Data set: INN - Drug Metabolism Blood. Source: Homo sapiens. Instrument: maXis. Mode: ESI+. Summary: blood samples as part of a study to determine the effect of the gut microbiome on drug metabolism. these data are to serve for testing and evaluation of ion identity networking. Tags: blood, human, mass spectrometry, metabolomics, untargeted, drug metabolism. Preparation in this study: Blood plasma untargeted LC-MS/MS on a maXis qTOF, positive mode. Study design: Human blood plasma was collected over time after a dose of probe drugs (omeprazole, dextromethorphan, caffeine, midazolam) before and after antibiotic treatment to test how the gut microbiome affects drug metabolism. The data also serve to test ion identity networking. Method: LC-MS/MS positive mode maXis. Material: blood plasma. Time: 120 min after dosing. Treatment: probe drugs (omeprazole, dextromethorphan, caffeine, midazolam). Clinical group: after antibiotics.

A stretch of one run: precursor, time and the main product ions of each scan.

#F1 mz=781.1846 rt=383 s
263.1183 (24);
281.0491 (31);
283.0521 (44);
285.0179 (33);
298.0854 (31);
299.0674 (35);
299.0900 (39);
355.0702 (54);
356.0683 (55);
357.0721 (33);
358.0891 (39);
359.0280 (43);
371.1045 (68);
372.1028 (79);
373.0963 (69);
380.9338 (25);
429.0791 (29);
430.0901 (46);
431.0826 (25);
445.1245 (25);
446.1212 (49);
448.1243 (38);
505.1155 (24);
507.1282 (31);
520.1480 (28);
521.1249 (41);
663.4537 (35);
781.1866 (999)

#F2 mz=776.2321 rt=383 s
209.0786 (71);
223.0650 (341);
239.0966 (77);
246.8327 (76);
281.0503 (336);
285.0089 (175);
297.0772 (181);
298.0836 (106);
299.0611 (158);
341.0124 (118);
355.0680 (719);
356.0729 (383);
357.0711 (146);
359.0399 (186);
371.1028 (999);
372.1052 (311);
373.1065 (92);
390.1190 (86);
429.0893 (296);
430.0954 (139);
445.1257 (166);
446.1147 (139);
447.1105 (91);
456.9466 (102);
478.9938 (72);
503.1109 (121);
505.1081 (76);
607.3823 (86)

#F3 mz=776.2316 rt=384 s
149.0441 (171);
223.0634 (126);
225.0519 (138);
266.9955 (216);
281.0516 (363);
285.0122 (126);
298.0824 (108);
299.0659 (144);
300.0677 (183);
301.0621 (165);
341.0157 (142);
355.0712 (659);
356.0722 (309);
357.0807 (135);
359.0318 (386);
371.1022 (999);
372.1020 (343);
374.1023 (142);
385.0854 (113);
389.1062 (120);
415.0370 (138);
416.0233 (110);
429.0873 (313);
430.0913 (149);
445.1263 (320);
446.1150 (311);
447.1202 (135);
503.1064 (117)

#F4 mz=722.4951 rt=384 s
495.2651 (75);
607.3941 (90);
608.3956 (59);
663.4564 (123);
664.4566 (78);
685.3444 (31);
685.4329 (999);
686.4321 (273)

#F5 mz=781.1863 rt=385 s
124.0877 (53);
223.0653 (104);
281.0497 (54);
282.0506 (44);
283.8445 (27);
297.0837 (71);
300.0650 (45);
302.0831 (35);
319.2278 (32);
349.9897 (36);
355.0721 (58);
356.0729 (33);
357.2107 (29);
371.1023 (169);
372.1083 (158);
373.1063 (98);
374.1095 (38);
402.7391 (28);
430.0962 (44);
431.0858 (78);
445.1201 (71);
446.1248 (43);
503.1262 (40);
504.1037 (33);
505.1121 (45);
565.0558 (45);
632.8949 (31);
781.1866 (999)

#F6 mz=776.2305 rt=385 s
149.0443 (131);
181.0840 (148);
223.0628 (187);
224.0624 (223);
225.0429 (171);
264.7449 (122);
281.0522 (421);
287.0036 (194);
297.0825 (246);
299.0611 (398);
324.9941 (122);
341.0195 (378);
350.2036 (115);
355.0721 (999);
356.0713 (161);
357.0624 (289);
367.2219 (131);
371.1022 (789);
372.1003 (437);
373.1025 (118);
374.0797 (115);
380.0285 (155);
445.1196 (588);
446.1296 (168);
447.1137 (237);
503.1143 (237);
606.4988 (122);
608.8209 (118)

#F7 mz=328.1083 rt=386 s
158.9671 (81);
160.9842 (81);
162.0502 (81);
184.8905 (93);
187.0644 (60);
231.0818 (63);
235.8968 (81);
243.8858 (70);
245.8845 (65);
261.8955 (58);
264.8874 (50);
269.9237 (63);
280.1082 (88);
280.9076 (98);
282.2737 (78);
283.0809 (53);
311.0674 (189);
312.0798 (58);
313.2742 (88);
326.0603 (58);
326.0952 (999);
326.1804 (88);
326.3496 (164);
328.1105 (413)

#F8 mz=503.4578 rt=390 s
152.1441 (78);
175.0375 (97);
181.9514 (107);
190.8686 (58);
217.9381 (60);
234.1208 (97);
307.2216 (58);
315.2129 (97);
343.3298 (65);
357.2159 (89);
360.9698 (78);
365.2048 (78);
370.8575 (71);
373.8495 (63);
380.8604 (86);
381.1954 (58);
402.1879 (84);
442.9448 (60);
446.9747 (94);
453.7438 (78);
485.0059 (112);
497.7693 (89);
499.0437 (99);
500.3580 (92);
500.4106 (105);
501.2528 (60);
501.3839 (442);
503.4531 (999)

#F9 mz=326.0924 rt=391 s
98.9188 (47);
194.1441 (109);
197.0818 (64);
204.8481 (76);
243.8760 (85);
261.8939 (102);
268.0518 (109);
269.1324 (64);
282.0540 (78);
285.0668 (50);
286.0902 (154);
288.3108 (81);
294.0140 (52);
296.0642 (71);
311.0226 (59);
311.0746 (330);
312.0813 (112);
326.0941 (999)

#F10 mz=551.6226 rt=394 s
82.9406 (720);
96.9980 (819);
149.1281 (460);
162.9114 (999);
191.8967 (699);
231.0459 (520);
240.0947 (520);
251.1151 (739);
254.8213 (759);
278.7968 (559);
290.2245 (660);
296.3311 (540);
298.3519 (400);
302.8260 (699);
303.8232 (540);
313.3140 (720);
346.1533 (699);
364.1632 (720);
366.7152 (500);
435.2002 (440);
467.1171 (460);
469.9392 (460);
492.9964 (580);
493.1318 (520);
523.4510 (420);
526.9034 (699);
548.6376 (580);
549.3347 (899)

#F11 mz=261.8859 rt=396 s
80.9452 (999);
135.0019 (428);
205.1245 (270);
220.8710 (523);
224.0073 (428);
228.9622 (254);
243.8808 (539)

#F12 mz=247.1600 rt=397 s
80.9465 (202);
82.9441 (75);
120.0056 (69);
124.0879 (999);
125.0920 (54);
129.9386 (69);
148.0879 (155);
165.1125 (161);
189.1173 (64);
206.1420 (168);
222.8629 (49)

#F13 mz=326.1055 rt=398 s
80.9443 (166);
107.9576 (254);
149.0694 (222);
181.0824 (380);
190.9033 (246);
223.8669 (222);
227.1178 (301);
231.2751 (278);
243.1213 (190);
243.8822 (500);
245.8816 (214);
256.0234 (285);
256.8266 (254);
261.8886 (238);
261.9090 (278);
279.8952 (198);
284.0619 (190);
284.9841 (214);
285.0744 (198);
286.0697 (143);
296.0193 (309);
296.0564 (404);
311.0720 (999);
312.0766 (325);
313.0873 (230);
324.1406 (270)

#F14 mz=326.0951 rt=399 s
80.9452 (27);
82.9406 (28);
90.9765 (51);
98.1320 (39);
111.9081 (21);
138.9076 (61);
215.8887 (52);
230.8589 (32);
251.9167 (33);
263.8814 (51);
280.9102 (33);
285.0746 (68);
286.3153 (34);
296.0523 (54);
310.1111 (51);
311.0697 (161);
319.3641 (21);
324.3351 (38);
326.0959 (999)

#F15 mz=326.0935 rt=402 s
124.0837 (56);
158.9651 (73);
186.0638 (54);
190.9046 (66);
209.0410 (94);
212.8795 (36);
216.8867 (81);
227.1232 (51);
233.8907 (97);
243.8869 (56);
252.1228 (107);
254.1128 (45);
258.9568 (43);
261.8981 (73);
266.8528 (64);
269.0399 (51);
269.1362 (60);
284.9147 (54);
285.0681 (99);
285.2775 (66);
296.0517 (101);
301.8648 (43);
304.9070 (36);
311.0810 (112);
312.0708 (118);
316.7643 (62);
324.3230 (51);
326.0965 (999)

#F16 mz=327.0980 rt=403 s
80.9456 (286);
87.0583 (114);
158.9673 (92);
193.0673 (110);
195.0994 (132);
212.8784 (158);
216.8927 (136);
217.8887 (119);
227.1114 (136);
233.8974 (348);
245.8964 (224);
252.9964 (132);
254.1090 (158);
263.8958 (106);
269.1268 (185);
284.8143 (141);
285.0695 (158);
293.1069 (106);
294.1248 (88);
296.0416 (264);
301.1303 (136);
305.9724 (123);
310.3173 (119);
311.0740 (418);
312.0760 (185);
313.0871 (132);
314.0967 (132);
327.1003 (999)

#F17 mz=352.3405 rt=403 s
75.0236 (142);
80.9466 (154);
82.9444 (68);
87.0604 (58);
97.0953 (53);
103.0568 (48);
105.0727 (65);
109.1029 (58);
112.1187 (66);
129.0967 (60);
139.1452 (58);
143.1266 (84);
147.1241 (50);
151.1160 (56);
153.1796 (56);
179.1454 (68);
213.2097 (68);
227.2153 (50);
230.1386 (56);
251.2742 (79);
269.8733 (61);
284.8855 (51);
293.2115 (53);
309.2980 (48);
327.2990 (50);
329.3220 (999);
330.3248 (238);
352.3426 (515)

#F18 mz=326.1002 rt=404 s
90.9741 (38);
193.0738 (37);
254.0711 (47);
261.8954 (75);
269.1281 (64);
279.9063 (35);
280.1085 (43);
282.0341 (35);
288.7096 (35);
296.0503 (72);
297.0540 (49);
306.9649 (43);
307.0664 (27);
310.0664 (41);
311.0730 (186);
313.0670 (29);
326.0970 (999)

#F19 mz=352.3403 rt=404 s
75.0242 (241);
81.0662 (54);
87.0583 (48);
97.1003 (107);
101.0761 (48);
105.0747 (89);
108.9874 (58);
125.1349 (120);
127.0945 (184);
147.1162 (51);
157.1453 (74);
163.1452 (48);
165.1539 (48);
184.0192 (54);
193.0812 (49);
217.2033 (48);
227.2201 (52);
231.1395 (71);
235.0502 (48);
259.2437 (52);
260.2375 (58);
293.1993 (55);
301.9510 (55);
329.3245 (999);
330.3270 (187);
331.3273 (112);
348.3362 (83);
352.3398 (338)

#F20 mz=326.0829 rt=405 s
80.9385 (109);
80.9499 (179);
136.9126 (157);
158.9668 (119);
184.8933 (190);
230.8909 (228);
242.9389 (190);
244.8846 (125);
263.8927 (331);
280.1115 (228);
280.9111 (119);
281.8792 (152);
282.9549 (185);
285.0721 (326);
296.0508 (277);
297.0549 (304);
311.0721 (999);
312.0836 (125);
313.0702 (174);
324.2327 (239);
324.3317 (304)

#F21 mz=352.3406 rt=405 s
113.1300 (54);
115.0950 (75);
120.0894 (47);
123.0400 (82);
126.0596 (78);
127.0961 (167);
145.1027 (82);
153.1142 (61);
158.9656 (47);
171.1586 (73);
182.9867 (61);
218.1935 (68);
223.1108 (52);
249.2037 (66);
271.2275 (42);
274.2648 (73);
293.1716 (73);
301.2289 (47);
308.1613 (78);
311.1215 (99);
312.9998 (92);
326.9176 (61);
329.3253 (999);
330.3219 (181);
330.3498 (134);
331.3193 (78);
348.3441 (66);
352.3448 (522)

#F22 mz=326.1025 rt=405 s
80.9472 (314);
82.9436 (242);
140.9088 (387);
158.9636 (999);
177.1124 (266);
178.8768 (193);
184.8694 (177);
186.0678 (218);
195.0964 (274);
230.8672 (218);
261.8866 (218);
262.8930 (266);
263.8896 (290);
279.9053 (185);
285.0652 (177);
296.0516 (500);
311.0810 (548)

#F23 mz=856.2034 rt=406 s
149.0587 (151);
190.9003 (175);
190.9993 (128);
207.0359 (128);
223.0601 (128);
237.1148 (223);
241.0936 (246);
247.0365 (147);
297.0847 (279);
299.0564 (170);
300.0657 (175);
341.0286 (170);
353.2659 (161);
355.0667 (256);
356.0729 (364);
371.1057 (142);
372.0991 (189);
373.0872 (166);
373.1550 (166);
446.1391 (398);
447.1156 (554);
452.8409 (133);
489.0479 (133);
550.0250 (147);
619.5515 (175);
623.8259 (142);
839.3552 (185);
856.2016 (999)

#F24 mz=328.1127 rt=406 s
80.9466 (153);
89.9923 (75);
90.9743 (117);
115.9659 (95);
140.9793 (102);
161.0196 (53);
190.9973 (84);
193.1466 (71);
233.8992 (82);
243.8853 (113);
245.8830 (75);
253.0435 (69);
261.8954 (62);
263.9051 (51);
264.8896 (51);
268.0466 (62);
269.1279 (75);
270.0480 (60);
281.8994 (55);
287.0732 (73);
292.2224 (51);
295.1380 (111);
310.3192 (71);
311.0771 (255);
312.0709 (162);
313.0691 (102);
326.0949 (572);
328.1096 (999)

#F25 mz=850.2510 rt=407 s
167.0594 (106);
223.0652 (213);
225.0515 (114);
281.0494 (184);
282.0498 (114);
297.0863 (111);
299.0673 (200);
301.0512 (121);
341.0167 (213);
355.0712 (885);
356.0692 (193);
357.0729 (176);
359.0305 (288);
361.0242 (94);
371.1018 (999);
372.1014 (335);
373.0999 (77);
389.1197 (82);
429.0872 (184);
430.0845 (79);
445.1143 (285);
446.1248 (230);
447.1283 (74);
505.1073 (84);
514.9296 (74);
596.6368 (80);
815.2123 (87);
817.2195 (79)

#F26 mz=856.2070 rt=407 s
151.0490 (101);
167.0544 (79);
223.0652 (131);
224.0718 (77);
286.0146 (119);
300.0567 (95);
321.2011 (77);
355.0702 (284);
356.0947 (126);
358.0712 (153);
360.0679 (97);
361.0271 (119);
361.8703 (81);
371.1055 (81);
372.1057 (129);
373.0994 (232);
401.8896 (95);
429.0896 (74);
446.1143 (92);
447.1058 (88);
517.6862 (77);
652.9391 (74);
664.0037 (86);
779.9384 (79);
803.2609 (72);
817.2355 (72);
819.2194 (101);
856.2137 (999)

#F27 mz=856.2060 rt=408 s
129.0868 (54);
227.0401 (52);
239.1076 (107);
266.9933 (80);
286.0129 (69);
298.0902 (110);
299.0612 (55);
299.0865 (60);
300.0665 (58);
301.0567 (70);
355.0706 (234);
356.0681 (75);
357.0718 (124);
358.0709 (58);
371.1099 (171);
372.1060 (181);
373.0972 (128);
389.2980 (55);
429.0815 (70);
431.0855 (66);
432.0924 (124);
445.1134 (107);
528.8679 (55);
579.1152 (66);
839.6626 (60);
853.2503 (57);
854.2547 (55);
856.2118 (999)

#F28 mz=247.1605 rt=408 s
80.9472 (119);
124.0854 (999);
165.1140 (112);
189.9995 (42);
206.1436 (77)

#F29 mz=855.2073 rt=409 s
157.9153 (61);
168.0605 (83);
223.0600 (89);
224.0708 (81);
281.0624 (66);
299.0703 (116);
343.0224 (89);
355.0658 (214);
356.0742 (83);
357.0625 (76);
358.0655 (83);
361.0221 (62);
371.0960 (246);
372.1037 (152);
373.1013 (231);
429.0894 (128);
431.0887 (113);
445.1153 (89);
504.0982 (74);
521.1446 (73);
556.7842 (71);
651.9800 (66);
652.3349 (66);
823.6135 (64);
852.2446 (113);
853.2484 (93);
853.2986 (78);
855.2046 (999)

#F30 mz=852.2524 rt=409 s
206.8939 (203);
213.9841 (165);
221.0852 (121);
239.0936 (110);
250.9621 (121);
256.8235 (131);
267.0039 (193);
281.0535 (193);
282.0519 (227);
297.0865 (162);
299.0625 (296);
302.0526 (124);
313.1155 (114);
339.8092 (121);
342.0204 (155);
343.0197 (145);
355.0715 (999);
356.0684 (448);
357.0736 (145);
371.1059 (462);
372.1039 (369);
373.0828 (165);
399.8622 (158);
429.0880 (558);
430.0928 (341);
445.1202 (251);
673.6054 (131);
737.9502 (134)
